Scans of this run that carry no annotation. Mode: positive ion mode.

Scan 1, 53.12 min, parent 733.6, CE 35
VERY STRONG:
571.4
STRONG:
572.5
MEDIUM:
570.8; 621.4; 553.6; 715.5
WEAK:
554.5; 622.4; 716.6; 689.6; 676.1; 521.6; 671.4; 674.7

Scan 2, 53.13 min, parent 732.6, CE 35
VERY STRONG:
570.4
MEDIUM:
552.6
WEAK:
714.5; 715.6; 686.3; 671.6; 687.3; 672.6; 713.4; 674.5; 444.5; 465.6; 669.4; 559.6

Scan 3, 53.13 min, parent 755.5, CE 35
VERY STRONG:
501.4; 500.5
STRONG:
575.6; 593.7; 737.6; 511.5; 529.5
MEDIUM:
574.6; 502.4; 592.6; 510.5; 483.5; 576.7; 738.6

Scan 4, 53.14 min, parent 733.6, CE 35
VERY STRONG:
573.5; 572.6
STRONG:
571.6; 717.4
MEDIUM:
689.4; 555.7; 622.8
WEAK:
605.4; 647.5; 503.7; 547.2; 603.3; 673.5; 375.6

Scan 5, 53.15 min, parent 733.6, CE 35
VERY STRONG:
571.5
STRONG:
570.5
WEAK:
553.6

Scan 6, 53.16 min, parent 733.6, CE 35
VERY STRONG:
571.4
STRONG:
572.4
MEDIUM:
570.8; 621.5; 622.6
WEAK:
715.7; 716.6; 554.6; 689.6; 553.5; 711.8; 733.6; 670.6; 453.4

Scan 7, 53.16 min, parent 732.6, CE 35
VERY STRONG:
570.4
MEDIUM:
552.6
WEAK:
714.6; 674.6; 686.6; 504.4; 281.4; 695.5; 669.7; 713.9

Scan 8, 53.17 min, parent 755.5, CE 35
VERY STRONG:
501.5; 575.5
STRONG:
500.4; 593.7; 511.5; 737.7; 574.6
MEDIUM:
529.5; 576.6; 736.9; 592.6; 502.6; 510.4; 738.7

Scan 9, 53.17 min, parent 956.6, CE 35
VERY STRONG:
615.5
STRONG:
895.6; 623.5; 660.2
MEDIUM:
937.6; 938.9; 871.0; 477.4; 597.6; 613.5; 775.5; 777.0; 674.6; 808.0

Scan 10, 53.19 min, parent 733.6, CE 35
VERY STRONG:
571.5; 570.6
WEAK:
553.6

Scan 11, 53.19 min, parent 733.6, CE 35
VERY STRONG:
572.4; 571.4
MEDIUM:
621.5; 716.6; 622.4; 689.5
WEAK:
553.6; 715.3; 554.6; 675.3; 688.4; 671.6; 646.4; 587.4

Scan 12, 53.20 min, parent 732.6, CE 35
VERY STRONG:
570.5
MEDIUM:
714.4; 552.8
WEAK:
686.5; 713.4; 588.4; 586.4; 552.1; 518.2; 493.4; 372.5; 440.4; 534.4; 687.3

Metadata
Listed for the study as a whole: Medicago truncatula, blank sample
Acquired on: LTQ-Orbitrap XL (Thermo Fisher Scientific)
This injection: cultivar: Jemalong A17; treatment: 15N-labeled; organism: Medicago truncatula; tissue: shoot
Dataset: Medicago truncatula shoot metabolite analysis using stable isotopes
